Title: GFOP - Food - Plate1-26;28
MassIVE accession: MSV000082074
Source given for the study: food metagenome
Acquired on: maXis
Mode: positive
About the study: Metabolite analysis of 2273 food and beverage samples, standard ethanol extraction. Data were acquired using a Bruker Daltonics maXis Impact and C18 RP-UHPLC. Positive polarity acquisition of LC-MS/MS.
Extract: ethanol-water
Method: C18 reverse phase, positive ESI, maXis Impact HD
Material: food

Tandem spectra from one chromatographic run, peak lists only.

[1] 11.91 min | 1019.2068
117.0899 4
133.0849 3
157.1199 5
186.1234 4
263.2376 6
307.2633 23
309.2768 4
447.2946 4
563.3736 4
621.4222 7
679.4595 4
737.5054 6
738.5060 4
795.5488 6
853.5912 3
911.6198 5
1015.3659 6
1015.7169 7
1016.0445 6
1016.3835 5
1016.7232 4
1019.2086 100

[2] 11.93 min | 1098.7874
109.1021 4
133.0845 10
165.1268 5
189.1671 7
239.1486 6
263.2362 20
264.2376 8
283.1761 4
307.2629 100
308.2632 28
325.2752 4
351.2911 5
1018.7086 5
1019.2196 10
1096.7662 6
1097.0781 4
1098.7878 53

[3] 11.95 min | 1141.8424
133.0858 7
245.2282 8
263.2356 14
264.2424 6
307.2633 100
308.2688 25
309.2751 6
341.2277 5
1095.7062 7
1096.6918 6
1141.8330 33

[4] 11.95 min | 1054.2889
89.0609 9
109.1006 6
133.0876 16
195.1216 8
239.1494 7
245.2258 13
263.2370 21
283.1717 6
307.2630 100
308.2651 20
309.2765 6
395.3165 5
525.3826 5
787.5259 5
831.5460 9
865.6283 6
1050.7356 5
1051.0701 5
1051.7458 5
1052.0720 7
1052.7384 7
1054.2881 64

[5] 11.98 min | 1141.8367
133.0892 5
177.1132 6
245.2277 8
263.2376 21
307.2637 100
308.2661 26
309.2734 4
1095.7159 7
1096.7073 6
1141.8373 29

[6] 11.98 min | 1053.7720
95.0856 5
121.0993 5
133.0860 6
177.1126 4
195.1218 5
245.2290 8
263.2375 18
307.2634 100
308.2668 24
309.2713 6
919.6155 4
1050.0400 5
1050.4052 4
1052.0610 4

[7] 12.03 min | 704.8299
175.1316 12
313.1954 11
389.2538 18
438.2943 24
447.2929 18
467.3102 24
554.8575 16
563.3818 15
621.4207 12
641.5118 100
642.5105 13
679.4724 24
686.8078 13

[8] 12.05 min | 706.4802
117.0927 3
186.1229 3
215.1463 3
313.1981 3
380.2483 8
380.7462 3
389.2515 7
409.2675 4
438.2925 4
438.7885 3
447.2888 6
467.3090 6
467.8007 3
496.3260 4
525.3395 3
554.3728 4
563.3800 4
641.5107 26
642.5107 6
679.4554 5
687.4636 4
706.4824 100

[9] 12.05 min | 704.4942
186.1265 35
215.1441 31
380.2460 45
380.7482 38
389.2513 31
409.2686 80
429.2904 29
438.2919 59
438.7999 37
447.2961 92
467.3027 47
467.8091 39
496.3318 59
496.8222 28
505.3361 74
525.3423 57
554.3770 33
621.4239 44
641.5095 100
679.4642 69
680.4632 28
701.4564 35

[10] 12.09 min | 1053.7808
95.0857 5
123.1157 4
163.1468 6
239.1492 9
245.2246 13
246.2331 5
263.2373 24
307.2631 100
308.2672 18
309.2746 8
613.4304 6
919.5941 7
1049.7194 5
1050.7334 8
1051.4243 5
1051.7244 5
1053.7833 51

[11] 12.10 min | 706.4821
117.0890 3
351.2232 3
380.2453 3
389.2510 3
409.2679 5
409.7658 3
438.2869 7
438.7894 5
447.2925 7
467.3128 5
467.8131 3
496.3219 3
496.8364 2
505.3371 3
525.3522 4
525.8528 3
563.3735 4
583.3848 2
621.4136 5
641.5156 3
679.4589 5
706.4825 100

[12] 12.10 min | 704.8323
117.0893 35
175.1313 37
186.1228 35
233.1738 43
380.2457 98
389.2506 57
409.2681 100
409.7693 52
438.2880 90
438.7891 67
447.2935 94
467.3098 87
467.8100 47
496.3286 73
496.8312 58
505.3334 64
525.3484 56
554.3687 52
563.3780 57
621.4163 97
641.5085 38
679.4612 62

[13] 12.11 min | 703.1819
99.0816 31
117.0887 59
175.1308 34
186.1230 42
351.2292 33
380.2467 61
389.2452 54
409.2664 63
409.7705 39
438.2856 100
438.7906 41
447.2925 66
448.2985 32
467.3123 72
467.8127 46
496.3321 60
496.8268 38
505.3383 71
525.3538 50
563.3813 62
621.4161 56
679.4589 66

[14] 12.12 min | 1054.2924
121.1031 4
123.1123 5
133.0873 5
195.1262 4
245.2261 11
263.2358 12
264.2380 8
283.1776 5
307.2632 100
308.2677 24
309.2770 10
328.2189 5
821.6063 5
919.5999 5
957.1142 4
1050.7266 5
1052.3955 6
1052.7496 4
1054.2869 72

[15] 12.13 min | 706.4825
175.1339 3
313.1998 2
380.2420 3
389.2537 3
409.2665 6
438.2864 5
438.7892 3
447.2919 5
467.3099 4
467.8150 3
496.3319 7
496.8317 4
505.3315 4
525.3500 4
554.3739 2
563.3734 4
621.4161 4
641.5127 7
642.5200 2
679.4634 3
680.4608 2
706.4839 100

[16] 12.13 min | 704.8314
117.0914 42
175.1325 31
233.1726 32
371.2409 36
380.2461 47
389.2490 56
409.2685 76
409.7692 37
438.2864 100
438.7904 41
447.2916 85
467.3113 72
467.8150 32
496.3315 74
496.8302 37
505.3355 60
525.3497 63
563.3747 62
583.3915 35
621.4169 58
641.5082 46
679.4639 72

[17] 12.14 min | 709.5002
641.5132 5
706.1488 60
706.4839 100
706.8176 59
707.1513 32
707.4836 12

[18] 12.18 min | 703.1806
117.0907 48
175.1311 33
313.1990 34
351.2256 34
371.2411 30
380.2441 67
380.7498 30
389.2514 59
409.2672 69
409.7678 49
438.2887 100
438.7864 37
447.2923 74
467.3087 80
467.8101 49
496.3292 68
505.3347 77
525.3472 58
554.3660 29
563.3798 50
621.4155 51
679.4583 63

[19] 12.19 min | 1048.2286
117.0922 5
133.0867 6
157.1199 5
263.2381 10
307.2632 67
308.2654 15
309.2754 5
505.3300 5
563.3757 5
679.4562 5
737.5009 7
795.5420 6
854.5931 5
912.6296 5
969.6699 4
1044.3911 7
1044.7249 15
1045.0576 12
1045.4147 11
1045.7372 8
1046.2416 5
1048.2279 100

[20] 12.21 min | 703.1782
117.0902 69
186.1232 36
233.1753 28
351.2245 29
371.2392 31
380.2457 68
389.2489 63
409.2686 61
409.7682 35
438.2867 100
438.7912 52
447.2960 59
467.3073 70
467.8114 40
496.3325 58
496.8313 45
505.3323 52
525.3526 39
525.8529 33
563.3768 52
621.4188 67
679.4594 84

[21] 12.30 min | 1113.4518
123.1188 4
133.0842 9
149.1312 4
151.1451 4
177.1111 6
239.1475 5
245.2247 13
263.2357 18
283.1733 6
307.2054 6
307.2637 100
308.2661 24
309.2783 9
1066.6638 4
1109.7665 5
1113.4502 57

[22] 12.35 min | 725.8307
117.0893 3
233.1751 5
409.2630 5
447.2852 3
467.3158 9
467.8142 4
496.3242 5
505.3267 4
583.8831 4
621.4149 8
679.4625 5
706.1481 10
706.4797 13
706.8324 4
722.4669 3
725.8311 100

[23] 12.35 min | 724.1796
117.0896 58
351.2294 48
380.2466 85
389.2499 63
409.2647 100
438.2882 65
447.2998 60
467.3095 44
496.3282 44
496.8414 52
525.8444 54
554.8782 43
563.3794 51
583.3853 54
706.1563 58
706.4966 53
721.5098 45
722.4784 54

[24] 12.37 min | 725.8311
186.1251 2
351.2256 2
380.2450 2
389.2498 2
409.2697 6
409.7627 3
438.2823 6
447.2896 3
496.3300 4
496.8344 3
505.3281 2
525.3430 2
525.8486 2
563.3820 3
583.8979 2
621.4132 3
622.4250 2
679.4498 2
706.1432 2
706.4827 4
706.8133 2
725.8300 100

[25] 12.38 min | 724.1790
117.0901 54
186.1238 57
313.1945 45
380.7403 59
389.2507 58
390.2568 65
409.2662 90
409.7741 47
438.2908 87
438.7914 59
447.2888 61
467.3055 100
496.3390 87
496.8225 78
505.3374 68
554.3689 50
563.3561 51
621.4147 46
679.4568 61
699.4850 38
706.1603 40
706.4763 64

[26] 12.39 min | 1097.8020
133.0840 6
165.1660 4
195.1233 6
245.2245 5
263.2372 16
283.1776 4
307.2621 100
308.2682 22
309.2753 10
1044.6779 5
1094.4116 7
1094.7576 4
1097.8085 17

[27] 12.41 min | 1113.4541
89.0619 4
109.0989 6
123.1169 5
133.0831 10
165.0915 4
195.1223 5
245.2305 8
263.2369 16
264.2405 4
283.1776 4
307.2643 100
308.2651 26
309.2677 8
1111.7958 5
1113.4506 51

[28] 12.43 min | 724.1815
175.1296 32
215.1453 42
380.2486 33
380.7429 29
389.2505 51
390.2599 24
409.2670 42
409.7669 24
438.2880 74
438.7865 47
447.2936 100
467.3066 61
467.8111 64
468.3163 26
496.3286 47
505.3377 44
525.3487 65
554.3709 42
563.3785 32
621.4181 62
679.4568 52
680.4656 30

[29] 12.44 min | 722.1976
117.0907 44
175.1343 38
371.2422 40
380.2448 50
389.2536 51
409.2666 77
409.7713 47
438.2885 100
438.7864 41
447.2945 100
467.3098 97
467.8119 46
496.3312 70
496.8348 53
505.3361 79
525.3485 73
525.8561 40
554.3740 61
563.3738 58
612.4111 40
621.4145 50
679.4606 52

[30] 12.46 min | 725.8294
186.1234 2
313.1961 3
371.2403 2
380.2449 3
389.2524 4
409.2657 4
409.7677 3
438.2876 7
438.7859 3
447.2920 5
467.3071 7
467.8122 3
496.3285 4
496.8323 3
505.3367 4
525.3485 3
525.8526 2
554.3745 3
563.3786 4
621.4227 5
679.4614 4
725.8316 100

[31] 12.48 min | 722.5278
117.0910 45
175.1331 48
186.1247 35
380.2479 61
389.2516 74
409.2690 83
409.7706 49
438.2893 100
438.7895 64
447.2894 61
467.3090 87
467.8140 47
496.3314 87
496.8307 51
505.3355 79
525.3501 59
525.8488 50
554.3712 45
554.8744 43
563.3777 75
621.4189 60
679.4587 84

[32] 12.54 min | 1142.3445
133.0845 7
137.1314 4
177.1133 4
245.2269 8
263.2365 12
307.2628 100
308.2660 24
309.2751 10
1095.6913 8
1096.7026 4
1142.3402 58

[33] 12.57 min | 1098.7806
89.0605 5
133.0837 10
144.0778 4
161.1329 4
195.1207 4
239.1476 6
245.2258 8
263.2364 17
283.1776 5
307.2075 4
307.2632 100
308.2642 22
309.2757 7
501.3764 4
1096.7969 8
1098.7770 49

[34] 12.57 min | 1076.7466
99.0788 6
117.0928 9
133.0854 9
263.2379 20
307.2640 84
308.2662 16
447.2948 6
563.3793 5
737.4961 5
795.5359 6
853.5826 9
911.6431 6
935.6841 5
1073.0632 7
1073.4000 11
1073.7532 12
1074.0582 13
1074.2539 6
1074.4291 21
1074.7549 17
1075.1102 8
1076.7468 100

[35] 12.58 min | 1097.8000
133.0872 10
177.1095 5
195.1240 6
239.1485 6
245.2294 9
263.2353 13
264.2420 5
283.1731 7
307.2633 100
308.2672 31
309.2807 6
328.2145 4
351.2978 4
875.5809 4
948.0966 4
1093.7299 6
1094.0911 9
1094.7260 5
1095.4376 4
1097.8092 21

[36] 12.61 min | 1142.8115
89.0622 6
133.0875 7
245.2271 11
263.2379 23
281.2487 5
307.2624 100
308.2687 23
309.2679 4
1095.6941 8
1142.8235 69

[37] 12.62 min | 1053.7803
109.1000 5
133.0875 9
135.1134 5
161.1315 4
195.1238 7
239.1492 5
245.2278 10
246.2291 5
263.2354 18
307.2628 100
308.2675 22
309.2717 11
310.2860 4
919.6082 6
1050.0551 4
1050.3943 4
1050.7449 8
1051.0519 5
1053.7838 50

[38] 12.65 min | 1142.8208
89.0607 5
133.0842 8
177.1142 6
239.1477 9
245.2275 6
263.2356 18
307.2634 100
308.2664 22
309.2749 10
862.6023 5
1095.7018 7
1096.7183 5
1142.8306 57

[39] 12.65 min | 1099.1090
89.0608 5
125.1335 5
133.0863 14
165.1621 4
177.1110 7
195.1221 5
245.2209 8
263.2345 18
307.2648 100
308.2650 21
309.2728 7
569.3227 4
1097.2920 7
1099.1038 53

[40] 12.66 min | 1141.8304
133.0863 5
195.1212 5
245.2260 10
263.2347 15
307.2620 100
308.2674 22
309.2736 4
1095.7035 6
1141.8383 45

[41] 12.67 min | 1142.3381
133.0849 7
245.2255 8
263.2369 12
307.2636 100
308.2662 27
1095.6926 8
1142.3422 50

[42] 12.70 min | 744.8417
99.0800 6
380.2483 9
389.2451 9
409.2647 8
438.2806 9
438.7949 8
467.3120 7
467.8105 6
525.3505 15
525.8568 10
725.4977 16
725.8306 21
744.8415 100

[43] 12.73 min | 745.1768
233.1771 4
371.2426 5
380.2452 4
389.2452 4
409.7700 4
438.2886 8
438.7891 5
447.2917 6
467.3027 4
467.8099 10
496.3346 9
496.8283 6
505.3257 7
525.3439 5
554.3678 10
554.8745 4
563.3760 5
621.4251 5
725.5005 4
725.8434 4
737.5085 5
745.1783 100

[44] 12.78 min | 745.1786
117.0913 2
380.2555 3
380.7412 3
389.2554 5
409.2693 6
438.2850 5
438.7899 3
447.2891 5
467.3016 4
496.3300 7
505.3297 3
525.3439 3
525.8555 3
554.3685 3
555.3766 2
563.3702 3
583.3931 3
583.8934 2
612.4155 3
679.4623 4
737.5085 3
745.1779 100

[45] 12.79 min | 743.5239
186.1255 41
273.1874 29
380.2394 35
409.2705 68
409.7693 38
438.2862 100
447.2949 35
467.3114 66
496.3291 73
496.8316 29
505.3337 33
525.3381 38
554.3717 45
554.8712 41
563.3726 33
583.4027 32
583.8814 27
599.5003 60
600.5070 28
621.4223 40
679.4662 59
737.5026 39

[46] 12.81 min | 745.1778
351.2263 4
380.2492 4
389.2511 3
409.2681 6
409.7662 3
438.2874 7
438.7867 4
447.2939 4
467.3044 4
467.8112 4
496.3283 5
505.3330 2
525.3497 5
525.8533 3
554.3721 6
554.8685 2
563.3740 4
583.8889 4
621.4164 2
679.4515 3
737.5036 5
745.1763 100

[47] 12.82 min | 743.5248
175.1322 43
380.2467 64
380.7426 35
389.2491 55
409.2694 65
438.2862 57
438.7923 34
447.2907 71
467.3052 72
467.8107 33
496.3314 87
496.8426 41
505.3372 41
525.3497 84
554.3722 36
554.8692 35
563.3758 47
583.3935 50
599.5071 100
621.4150 44
679.4594 59
737.5043 74

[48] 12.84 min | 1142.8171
89.0584 5
133.0849 5
239.1449 4
245.2271 15
263.2375 18
264.2406 6
307.2632 100
308.2662 27
309.2762 7
1095.7006 11
1096.7140 5
1142.8320 68

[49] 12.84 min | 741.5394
117.0919 53
186.1224 44
313.2022 45
351.2231 47
380.2500 50
409.2636 93
438.2837 71
438.7935 56
447.2938 87
467.3106 83
467.8082 63
496.3321 100
496.8316 57
525.3499 50
525.8510 42
554.3735 54
554.8709 44
563.3773 54
599.5096 47
621.4241 43
679.4630 43
737.5051 56

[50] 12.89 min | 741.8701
117.0914 53
157.1034 34
175.1332 33
351.2254 40
380.2451 59
389.2502 46
409.2672 80
438.2877 71
438.7892 51
447.2913 60
467.3122 100
467.8156 42
496.3300 98
496.8335 36
525.3524 74
525.8552 41
554.3698 63
583.3912 37
599.5075 44
621.4171 47
679.4631 39
737.5026 56

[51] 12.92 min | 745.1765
175.1317 3
380.2472 3
389.2491 3
409.2664 6
409.7692 3
438.2857 6
438.7903 3
447.2952 4
467.3094 6
467.8102 3
496.3288 5
496.8302 3
505.3362 3
525.3485 5
525.8522 4
554.3677 3
563.3739 3
583.3882 3
621.4214 3
679.4607 4
737.4985 4
745.1780 100

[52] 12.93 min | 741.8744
117.0903 38
186.1238 45
351.2245 40
389.2501 51
409.2705 83
409.7684 44
438.2873 81
447.2961 47
467.3084 100
467.8105 59
496.3289 89
496.8322 47
505.3319 54
525.3466 50
525.8484 43
554.3696 51
563.3739 50
599.5043 47
612.4158 41
621.4114 40
679.4619 56
737.5059 58

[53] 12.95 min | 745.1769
117.0908 3
175.1323 2
351.2205 2
380.2487 5
389.2492 3
409.2686 5
409.7680 2
438.2894 6
438.7921 3
447.2938 4
467.3084 7
467.8063 3
496.3322 4
496.8314 2
505.3350 3
525.3485 5
525.8501 3
563.3743 3
583.3934 3
621.4191 2
737.5001 3
745.1780 100

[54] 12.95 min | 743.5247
244.1652 39
371.2404 43
389.2470 49
409.2672 84
409.7682 40
438.2902 100
438.7882 38
447.2920 74
467.3080 69
467.8084 42
496.3311 63
496.8327 39
505.3319 43
525.3495 77
525.8525 50
554.3765 47
554.8742 37
563.3787 39
599.5005 47
621.4209 67
679.4603 60
737.5007 55

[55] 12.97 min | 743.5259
117.0908 39
380.2452 50
389.2490 36
409.2678 100
409.7669 33
438.2855 81
447.2926 56
467.3086 72
467.8080 48
496.3266 58
496.8316 38
505.3372 46
525.3510 41
525.8552 39
554.3705 47
563.3752 36
583.3929 39
599.5084 31
621.4164 42
679.4587 40
680.4609 31
737.5023 49

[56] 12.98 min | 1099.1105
123.1166 5
133.0868 8
151.1486 4
239.1450 7
245.2278 12
263.2361 19
264.2419 4
283.1737 5
306.2106 5
307.2632 100
308.2705 18
309.2822 7
1045.6647 4
1096.7666 8
1097.3217 5
1097.4312 5
1099.1027 50

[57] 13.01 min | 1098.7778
133.0873 7
165.1635 5
245.2253 9
263.2360 13
305.2537 5
307.2623 100
308.2668 27
309.2766 9
1098.7806 57

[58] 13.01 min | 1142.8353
193.1584 4
245.2253 10
263.2370 14
307.2641 100
308.2655 20
309.2748 6
1095.6979 6
1096.7136 6
1142.8365 59

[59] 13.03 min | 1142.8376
133.0879 5
245.2256 6
263.2381 17
264.2432 5
281.2486 5
307.2634 100
308.2677 21
309.2745 6
1095.7072 5
1142.8334 51

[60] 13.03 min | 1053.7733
133.0883 7
149.1325 4
177.1145 5
195.1246 5
245.2255 11
246.2301 4
263.2394 15
283.1718 5
307.2637 100
308.2663 25
309.2702 9
311.2927 5
1050.0558 5
1050.4086 5
1053.7803 48

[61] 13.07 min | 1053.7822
133.0837 5
151.0973 6
163.1505 5
177.1155 5
239.1489 5
245.2264 10
263.2390 14
307.2643 100
308.2653 18
309.2807 8
919.5891 5
1050.4174 5
1050.7318 4
1051.7256 5
1053.7825 34
